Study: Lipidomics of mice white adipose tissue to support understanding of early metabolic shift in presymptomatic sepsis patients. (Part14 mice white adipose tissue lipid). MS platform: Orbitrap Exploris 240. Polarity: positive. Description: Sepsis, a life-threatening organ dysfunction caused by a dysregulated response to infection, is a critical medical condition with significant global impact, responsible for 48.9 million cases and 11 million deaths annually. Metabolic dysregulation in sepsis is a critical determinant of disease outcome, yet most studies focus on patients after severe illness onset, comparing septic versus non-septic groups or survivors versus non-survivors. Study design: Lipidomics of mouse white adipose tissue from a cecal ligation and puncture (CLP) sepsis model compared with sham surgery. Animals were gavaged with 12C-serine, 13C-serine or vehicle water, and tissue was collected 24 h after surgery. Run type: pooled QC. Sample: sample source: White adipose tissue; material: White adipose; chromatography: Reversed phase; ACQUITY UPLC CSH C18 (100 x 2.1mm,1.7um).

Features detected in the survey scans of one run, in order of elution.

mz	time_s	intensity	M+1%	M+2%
1220.199	482	3.7e6	84	-
1164.137	482	3.2e6	-	-
792.591	482	2.5e6	-	-
283.030	482	1.8e6	-	-
1165.137	483	4.0e6	-	-
909.247	483	3.8e6	59	49
519.139	483	3.8e6	-	-
281.051	483	3.7e6	-	-
361.026	483	3.4e6	-	-
373.098	483	2.4e6	-	-
977.283	483	2.3e6	-	-
431.086	484	2.3e6	-	-
285.010	484	7.5e6	30	-
965.297	484	7.5e6	-	-
445.120	484	7.0e6	-	-
951.282	484	6.4e6	-	-
933.268	484	4.4e6	-	-
938.286	484	4.4e6	90	84
231.321	484	3.6e6	-	-
231.571	484	3.6e6	-	-
223.064	484	3.4e6	-	-
231.063	484	2.7e6	-	-
980.271	484	2.3e6	-	-
231.442	484	1.6e6	-	-
653.125	485	8.2e6	-	-
926.110	485	6.6e6	59	-
932.218	485	5.6e6	56	-
308.026	485	5.5e6	-	-
231.071	485	4.7e6	-	-
818.212	485	4.6e6	-	-
415.037	485	3.1e6	-	-
836.222	485	2.8e6	-	-
950.284	486	3.9e6	-	-
269.978	486	2.2e6	-	-
941.282	486	2.0e6	-	-
231.814	486	1.6e6	-	-
356.070	486	6.0e6	-	-
834.224	486	5.8e6	-	-
430.089	486	5.1e6	-	-
357.067	486	3.6e6	-	-
227.022	486	3.4e6	-	-
986.330	486	3.3e6	-	-
926.079	486	3.0e6	-	-
975.281	486	2.9e6	76	-
227.449	486	2.9e6	-	-
446.121	486	2.7e6	-	-
231.820	486	2.5e6	-	-
817.214	487	7.6e6	-	-
925.113	487	7.6e6	-	-
341.018	487	3.3e6	-	-
225.043	488	5.2e6	-	-
835.224	488	5.1e6	-	-
203.081	488	5.0e6	-	-
655.123	488	3.3e6	-	-
906.314	488	2.8e6	-	-
833.224	488	7.7e6	-	-
654.125	489	4.4e6	-	-
927.365	489	4.2e6	-	-
878.283	489	3.3e6	84	-
792.590	489	2.5e6	-	-
248.059	489	1.6e6	-	-
227.453	489	1.5e6	-	-
911.217	490	4.6e6	-	-
780.550	490	1.7e6	-	-
797.587	490	1.3e6	-	-
766.538	492	8.3e6	49	24
519.139	492	7.9e5	-	-
702.211	492	3.2e6	-	-
744.260	492	2.0e6	-	-
923.310	492	7.4e5	-	-
875.159	493	8.2e6	-	-
554.176	493	1.2e6	-	-
745.153	493	4.8e6	75	85
878.242	494	3.5e6	-	-
879.244	494	3.4e6	-	-
866.245	494	2.6e6	-	-
867.247	494	2.3e6	68	43
796.584	494	2.0e6	-	-
727.143	494	9.4e5	-	-
1000.279	494	8.8e5	-	-
670.242	494	8.1e5	-	-
819.608	494	6.3e5	-	-
692.559	495	5.9e6	46	-
752.607	495	4.9e6	-	-
876.159	495	4.2e6	61	28
762.202	495	1.6e6	56	-
775.595	495	1.2e6	-	-
770.569	495	8.2e5	-	-
1164.137	496	7.4e6	-	-
810.599	496	4.4e6	53	-
818.606	496	1.4e6	-	-
1001.271	496	8.0e5	95	52
1208.182	497	7.2e5	69	-
1165.137	497	8.7e6	94	68
808.585	497	7.6e6	48	-
704.211	497	1.6e6	55	-
1192.167	497	1.4e6	92	93
990.214	497	6.8e5	-	-
1220.199	498	4.0e6	115	-
1000.272	498	1.1e6	-	-
360.363	498	7.2e5	-	-
1104.170	499	5.2e6	111	-
722.273	499	8.8e5	58	47
806.568	499	7.4e5	45	-
1207.182	499	7.1e5	-	-
628.195	499	2.0e6	-	-
989.215	499	1.0e6	-	-
804.264	500	5.5e6	80	63
797.162	500	1.4e6	70	69
1132.200	500	6.5e5	-	-
781.187	501	1.4e6	58	59
781.229	501	1.2e6	37	-
1133.201	501	8.5e5	97	65
669.155	501	7.2e5	-	-
1160.232	501	1.5e6	101	105
832.295	501	1.2e6	72	43
1164.227	502	6.5e5	67	44
986.220	503	2.1e6	81	80
966.280	503	1.8e6	87	-
596.489	503	3.8e6	36	11
601.444	503	1.7e6	-	-
617.418	503	1.6e6	45	12
624.520	503	1.5e6	52	12
724.528	503	1.1e6	-	-
770.509	503	1.0e6	-	-
646.275	503	6.9e5	44	34
917.151	504	6.4e5	-	-
955.244	504	6.3e5	-	-
652.551	505	1.5e6	36	17
728.266	505	1.3e6	52	36
638.536	505	8.2e5	56	-
968.259	505	2.8e6	-	-
969.258	505	2.8e6	78	43
940.229	505	1.5e6	91	90
1042.280	505	6.9e5	-	-
956.243	505	6.4e5	55	30
804.226	506	1.5e6	68	58
602.448	506	7.6e5	-	-
954.244	506	7.3e5	-	-
916.201	506	7.8e5	-	-
839.197	507	1.1e6	46	-
836.197	508	2.5e6	80	73
864.230	509	1.1e6	78	69
611.465	510	3.0e6	47	10
627.439	510	2.2e6	41	13
606.509	511	6.7e6	44	11
656.525	511	1.1e6	47	-
766.537	511	6.4e5	-	-
718.574	512	3.6e6	46	11
796.584	512	2.8e6	53	-
634.541	512	1.4e6	41	-
794.605	512	1.0e6	50	-
793.594	512	9.4e5	-	-
764.520	512	6.5e5	-	-
702.212	513	2.3e6	68	53
852.249	514	4.0e6	-	-
792.591	514	1.7e6	-	-
1028.225	514	8.9e5	85	78
972.165	514	7.5e5	81	72
1044.204	515	2.2e6	101	95
814.559	515	6.3e5	50	-
554.515	516	2.8e6	37	10
774.544	516	1.8e6	57	16
576.496	516	1.6e6	31	-
596.169	517	4.8e6	58	41
536.504	517	3.4e6	38	7
1118.277	517	6.8e5	91	-
1064.214	518	1.0e6	72	42
1062.216	518	1.2e6	-	-
742.575	524	1.8e6	50	-
975.083	524	1.4e6	86	85
724.528	524	9.7e5	-	-
1010.216	524	6.7e6	99	90
768.590	524	5.3e6	49	-
996.200	524	3.3e6	94	89
703.233	525	3.1e6	38	-
982.185	525	8.0e6	97	89
913.217	525	2.2e6	61	21
880.261	525	1.9e6	76	64
728.266	525	1.8e6	-	-
938.247	525	1.6e6	88	89
729.267	525	1.4e6	50	33
910.218	526	5.4e6	85	69
1074.287	526	3.8e6	101	96
875.182	526	3.3e6	85	71
750.543	526	1.3e6	48	-
820.206	526	6.7e5	65	48
855.229	527	1.4e6	50	21
889.232	527	9.4e5	84	75
909.295	527	7.3e5	-	-
1240.154	527	7.0e5	-	-
817.192	527	6.3e5	-	-
1238.156	527	6.2e5	-	-
716.523	528	1.3e6	50	-
760.201	533	2.8e6	74	59
743.173	533	6.8e5	70	53
1148.306	535	1.8e6	-	-
734.570	535	1.5e6	-	-
1149.306	535	2.2e6	96	63
772.585	536	6.9e6	49	13
